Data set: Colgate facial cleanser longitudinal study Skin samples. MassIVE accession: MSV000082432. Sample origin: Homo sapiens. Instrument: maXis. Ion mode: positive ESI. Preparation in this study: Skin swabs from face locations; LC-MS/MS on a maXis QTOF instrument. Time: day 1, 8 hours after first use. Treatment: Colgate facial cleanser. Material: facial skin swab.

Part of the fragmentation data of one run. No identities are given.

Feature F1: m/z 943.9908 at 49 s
943.9844, 100 | 713.2007, 6 | 605.9033, 4 | 583.2434, 4 | 479.2865, 5 | 423.2157, 9 | 393.0278, 4 | 283.1716, 9 | 256.0372, 5 | 183.1006, 6

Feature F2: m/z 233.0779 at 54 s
233.0758, 100 | 228.9675, 15 | 217.1403, 8 | 215.1996, 11 | 215.1022, 9 | 202.9488, 4

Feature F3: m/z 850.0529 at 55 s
850.0529, 51 | 808.9932, 9 | 808.0093, 100 | 807.9067, 10 | 675.8949, 8 | 563.9670, 11 | 288.9599, 10 | 277.9323, 8 | 248.9385, 8 | 175.9933, 8

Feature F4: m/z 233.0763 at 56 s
233.0750, 100 | 229.9729, 4 | 216.1452, 17 | 216.1133, 10 | 215.2071, 9 | 213.0010, 8 | 207.0627, 8 | 199.0948, 8 | 174.1328, 11

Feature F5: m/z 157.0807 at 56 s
157.0846, 100 | 125.0001, 22

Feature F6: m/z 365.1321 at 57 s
342.1782, 64 | 327.1969, 59 | 319.1712, 100 | 313.0945, 55 | 303.1031, 57 | 299.2464, 55 | 288.1174, 73 | 208.9967, 57 | 195.0082, 71 | 123.0831, 56

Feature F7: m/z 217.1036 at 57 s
217.0997, 100 | 204.0690, 19 | 199.0942, 10 | 183.1044, 12 | 159.1410, 3 | 154.9931, 16 | 154.0845, 13 | 133.1025, 13 | 97.0525, 11

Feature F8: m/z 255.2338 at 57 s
255.2316, 100 | 237.2186, 77 | 219.2047, 69 | 215.2114, 29 | 185.1586, 41 | 163.0746, 28 | 149.1308, 26 | 139.1443, 24 | 139.1158, 39 | 111.0798, 23

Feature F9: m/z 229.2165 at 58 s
229.2134, 100 | 213.0863, 18 | 211.1285, 21 | 183.1088, 21 | 149.0582, 19 | 112.9919, 16 | 105.0331, 29 | 103.0737, 17 | 95.0890, 14 | 86.0924, 13

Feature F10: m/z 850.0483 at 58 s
809.0209, 36 | 808.0092, 100 | 675.9886, 18 | 655.9720, 15 | 563.9839, 10 | 543.9684, 10 | 431.9446, 9 | 357.9436, 9 | 349.1965, 9 | 227.9277, 10

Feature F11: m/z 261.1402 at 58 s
249.0654, 67 | 243.2311, 83 | 243.1158, 61 | 203.1214, 89 | 189.1317, 100 | 180.9861, 42 | 133.1095, 79 | 132.0962, 32 | 123.0314, 83 | 102.9673, 36

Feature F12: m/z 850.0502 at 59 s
809.0068, 18 | 808.0034, 100 | 675.9722, 17 | 563.9727, 12 | 543.9710, 18 | 429.0752, 11 | 248.9165, 10 | 247.9850, 14 | 216.9587, 11 | 175.9877, 16

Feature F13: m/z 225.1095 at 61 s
225.1064, 100 | 209.1550, 17 | 207.0950, 15 | 184.1131, 21 | 161.9708, 14 | 154.9860, 24 | 149.0950, 22 | 133.0866, 30 | 123.0776, 19 | 95.0835, 29

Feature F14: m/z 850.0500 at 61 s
850.0553, 49 | 809.0123, 29 | 807.9993, 100 | 696.0031, 15 | 676.0162, 19 | 655.9740, 17 | 543.9698, 19 | 523.9479, 12 | 299.9291, 12 | 248.9127, 10

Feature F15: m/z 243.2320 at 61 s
243.2358, 100 | 237.0056, 14 | 221.0339, 20 | 207.1432, 15 | 198.0220, 30 | 184.1024, 19 | 183.1714, 18 | 167.0646, 17 | 103.0775, 23 | 86.1039, 32

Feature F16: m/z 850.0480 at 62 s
850.0532, 39 | 809.0030, 25 | 807.9992, 100 | 675.9757, 23 | 655.9658, 9 | 581.9707, 9 | 460.9971, 10 | 451.9436, 10 | 339.9458, 9 | 183.1008, 12

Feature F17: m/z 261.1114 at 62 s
246.0899, 30 | 243.2307, 88 | 243.1294, 58 | 199.1143, 80 | 177.0050, 100 | 135.0792, 85 | 132.1108, 83 | 132.1025, 55

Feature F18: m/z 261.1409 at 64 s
261.1417, 100 | 244.1185, 25 | 243.1231, 13 | 229.2157, 13 | 201.1481, 13 | 191.1319, 8 | 171.0903, 16 | 132.1081, 13 | 125.0610, 9 | 117.0913, 13

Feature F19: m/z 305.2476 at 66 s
305.2465, 100 | 289.2819, 16 | 283.1580, 16 | 276.0977, 7 | 269.2418, 19 | 258.8825, 8 | 247.0836, 17 | 182.1167, 13 | 161.0652, 18 | 137.1244, 13

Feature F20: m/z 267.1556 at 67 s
267.1588, 100 | 250.0712, 8 | 249.1502, 9 | 249.1207, 11 | 216.9648, 9 | 208.0718, 9 | 189.1426, 10 | 165.0885, 7 | 97.1009, 9 | 85.0972, 7

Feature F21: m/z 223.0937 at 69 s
187.0840, 39 | 182.1236, 61 | 177.0967, 68 | 176.0305, 72 | 163.0770, 73 | 159.9699, 100 | 121.0600, 28

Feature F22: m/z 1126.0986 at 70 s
923.0043, 6 | 922.0333, 24 | 789.9711, 6 | 783.1702, 4 | 383.1114, 4 | 206.1000, 28 | 205.0964, 100 | 189.0786, 5 | 188.0695, 40 | 159.0878, 5

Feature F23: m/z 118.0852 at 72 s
118.0851, 100 | 118.0405, 24

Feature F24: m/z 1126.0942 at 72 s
923.0007, 8 | 922.0099, 16 | 921.9470, 10 | 921.8505, 5 | 239.1309, 5 | 206.1002, 21 | 205.0994, 100 | 189.0792, 15 | 188.0706, 31 | 146.0649, 5

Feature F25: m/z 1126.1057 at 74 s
943.9824, 4 | 923.9908, 3 | 923.0241, 6 | 922.0175, 18 | 275.1340, 3 | 207.1008, 4 | 206.1010, 24 | 205.0972, 100 | 204.1601, 4 | 188.0704, 50

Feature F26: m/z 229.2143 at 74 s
229.2135, 100 | 217.0758, 16 | 211.1019, 20 | 149.0577, 15 | 121.1035, 13 | 116.0703, 15 | 111.1158, 19 | 110.0964, 17 | 109.0949, 24 | 89.0570, 14

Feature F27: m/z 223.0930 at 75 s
223.0966, 100 | 205.1947, 4 | 205.0865, 12 | 189.1263, 26 | 181.0847, 14 | 177.0536, 9 | 166.0877, 16 | 158.8622, 6 | 135.9719, 4 | 113.0908, 16

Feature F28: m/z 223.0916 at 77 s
223.0915, 100 | 207.1008, 19 | 205.1970, 18 | 181.9190, 18 | 181.0833, 20 | 178.1061, 16 | 177.1014, 26 | 141.9551, 11

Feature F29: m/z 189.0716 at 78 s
173.1336, 20 | 170.0413, 21 | 166.9840, 26 | 146.0629, 100 | 118.0644, 33 | 105.9548, 28 | 97.9621, 13

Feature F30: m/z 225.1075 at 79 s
209.1931, 24 | 209.1553, 99 | 191.0956, 86 | 154.0545, 100 | 151.1440, 64 | 136.9201, 76 | 125.0563, 43 | 109.0983, 88

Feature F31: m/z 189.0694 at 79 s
189.0724, 86 | 171.0535, 36 | 170.0589, 45 | 147.0614, 56 | 146.0567, 100 | 144.0844, 41 | 136.9415, 39

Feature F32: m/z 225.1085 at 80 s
225.1048, 100 | 207.1342, 25 | 184.1135, 21 | 182.9912, 12 | 159.9745, 15 | 156.9769, 14 | 135.0771, 14 | 113.9625, 12 | 101.0585, 18 | 97.9656, 12

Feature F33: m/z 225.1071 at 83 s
225.1080, 100 | 213.0863, 20 | 183.0946, 23 | 182.0806, 24 | 179.1293, 19 | 169.1220, 19 | 150.0945, 30 | 139.1037, 21 | 138.1325, 22 | 125.0886, 21

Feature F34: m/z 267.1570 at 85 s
267.1553, 100 | 249.0951, 13 | 248.0929, 10 | 232.1384, 10 | 227.2081, 12 | 227.0736, 16 | 209.0760, 13 | 206.8923, 10 | 179.0669, 12 | 170.0424, 11

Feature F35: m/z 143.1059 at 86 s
125.0976, 100 | 125.0631, 55 | 116.9839, 29 | 113.9665, 43 | 107.0860, 43 | 85.0664, 51

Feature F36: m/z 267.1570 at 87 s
250.1568, 100 | 249.1380, 75 | 249.0910, 73 | 249.0708, 54 | 229.2108, 99 | 219.2104, 64 | 207.1442, 81 | 184.1083, 75 | 97.0998, 56 | 95.0820, 87

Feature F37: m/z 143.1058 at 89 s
143.1080, 100 | 126.0986, 6 | 125.0935, 46 | 113.9646, 13 | 105.0710, 11 | 98.0576, 12 | 97.0992, 6

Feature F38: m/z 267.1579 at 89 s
267.1544, 100 | 250.1642, 19 | 249.0923, 22 | 238.9194, 21 | 167.1458, 29 | 166.0964, 29 | 115.0781, 20 | 111.1123, 19 | 109.0994, 23 | 97.1030, 21

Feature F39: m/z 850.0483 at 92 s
809.0526, 14 | 809.0129, 23 | 808.0030, 100 | 677.9885, 11 | 675.9943, 42 | 656.0000, 12 | 635.9829, 13 | 451.9727, 11 | 297.9414, 19 | 185.1215, 12

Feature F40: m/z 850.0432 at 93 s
850.0439, 46 | 810.0417, 15 | 809.0340, 11 | 807.9954, 100 | 675.9828, 18 | 640.0014, 9 | 607.9819, 10 | 451.9518, 11 | 319.9352, 10 | 317.9373, 12

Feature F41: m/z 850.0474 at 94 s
850.0526, 46 | 808.9961, 17 | 808.0062, 100 | 745.3599, 8 | 696.0067, 7 | 543.9719, 9 | 497.9961, 8 | 337.2129, 7 | 317.1966, 7 | 227.9637, 8

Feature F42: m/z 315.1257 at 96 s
313.1464, 10 | 277.1011, 11 | 270.1466, 11 | 267.9934, 10 | 246.0217, 8 | 215.0524, 11 | 158.0757, 14 | 149.0572, 100 | 107.0696, 15 | 105.0304, 13

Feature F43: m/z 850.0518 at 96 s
808.9902, 23 | 807.9980, 100 | 675.9850, 35 | 565.9518, 10 | 563.9546, 11 | 359.9435, 11 | 315.0240, 10 | 269.9565, 10 | 237.9428, 14 | 236.9796, 14

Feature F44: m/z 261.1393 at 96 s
261.1359, 100 | 246.0648, 10 | 245.0942, 7 | 245.0615, 9 | 243.2301, 13 | 239.0228, 8 | 198.9655, 8 | 173.0106, 8 | 145.0790, 6 | 132.1018, 14

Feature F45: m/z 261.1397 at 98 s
259.0826, 56 | 245.0889, 100 | 241.1022, 75 | 173.1002, 74 | 132.0825, 56

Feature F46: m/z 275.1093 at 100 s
275.1124, 100 | 273.1659, 24 | 259.1201, 14 | 241.1430, 12 | 241.0923, 18 | 230.1437, 22 | 215.1445, 16 | 212.9513, 12 | 162.0481, 21 | 162.0257, 19

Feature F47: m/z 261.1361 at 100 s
244.1118, 12 | 238.0860, 34 | 229.0587, 44 | 221.0731, 31 | 219.9355, 58 | 210.1912, 31 | 167.8582, 44 | 145.0877, 35 | 132.0960, 100 | 107.0879, 38

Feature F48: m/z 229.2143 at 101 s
229.2126, 100 | 204.9673, 10 | 184.1049, 10 | 181.0172, 9 | 169.1094, 16 | 167.0677, 30 | 140.1609, 5 | 125.0955, 13 | 116.0678, 12

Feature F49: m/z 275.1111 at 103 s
275.1094, 100 | 259.0756, 7 | 257.2520, 8 | 257.1394, 9 | 241.0285, 8 | 239.1313, 8 | 226.1530, 9 | 162.0379, 23 | 116.0331, 12 | 109.1043, 8

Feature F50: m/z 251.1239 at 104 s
251.1276, 100 | 246.0171, 6 | 243.0179, 7 | 239.0557, 22 | 223.0889, 12 | 217.1100, 23 | 177.0117, 29 | 147.0471, 8 | 143.1099, 19

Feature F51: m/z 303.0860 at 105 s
301.1314, 16 | 269.1749, 13 | 263.0124, 15 | 257.2570, 23 | 246.1583, 16 | 181.0603, 14 | 168.0401, 20 | 160.9828, 16 | 151.0440, 25 | 137.0608, 100

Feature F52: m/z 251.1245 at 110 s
251.1218, 100 | 235.1088, 6 | 233.1575, 11 | 211.0894, 5 | 157.1003, 8 | 121.0852, 9

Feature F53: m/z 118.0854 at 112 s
118.1778, 3 | 118.1238, 10 | 118.0863, 100 | 118.0647, 12

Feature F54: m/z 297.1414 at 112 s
295.1667, 61 | 295.1295, 44 | 281.1769, 35 | 279.1283, 52 | 278.1031, 32 | 275.2541, 38 | 257.2489, 100 | 157.1270, 35 | 133.0859, 38 | 125.0950, 39

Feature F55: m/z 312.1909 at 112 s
312.1866, 100 | 297.1169, 24 | 272.2509, 36 | 266.2571, 26 | 253.1432, 25 | 247.2372, 29 | 247.1010, 26 | 222.1652, 32 | 170.0826, 37 | 151.1500, 28

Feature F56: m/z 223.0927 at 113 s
223.0916, 100 | 205.1247, 4 | 200.9735, 10 | 198.9499, 11 | 187.1013, 15 | 183.0943, 9 | 177.0555, 11 | 176.1321, 11 | 161.1232, 4 | 97.9681, 9

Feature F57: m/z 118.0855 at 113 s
118.0864, 100 | 117.2165, 2

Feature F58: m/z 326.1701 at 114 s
326.1663, 100 | 309.1353, 21 | 307.1298, 11 | 280.2391, 14 | 280.1617, 81 | 262.1570, 19 | 245.0963, 12 | 192.1026, 12 | 177.1086, 12 | 156.0793, 18

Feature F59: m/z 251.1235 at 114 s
249.1392, 63 | 234.0913, 48 | 233.1772, 82 | 232.0700, 77 | 207.0676, 100 | 191.0686, 90 | 177.0865, 84 | 171.0815, 85 | 170.9948, 89 | 93.0453, 86

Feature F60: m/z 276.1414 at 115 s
273.1343, 26 | 258.9272, 21 | 257.2466, 23 | 237.1206, 20 | 235.1100, 22 | 233.9905, 19 | 162.0406, 100 | 131.0304, 25 | 122.9932, 20 | 116.0267, 35
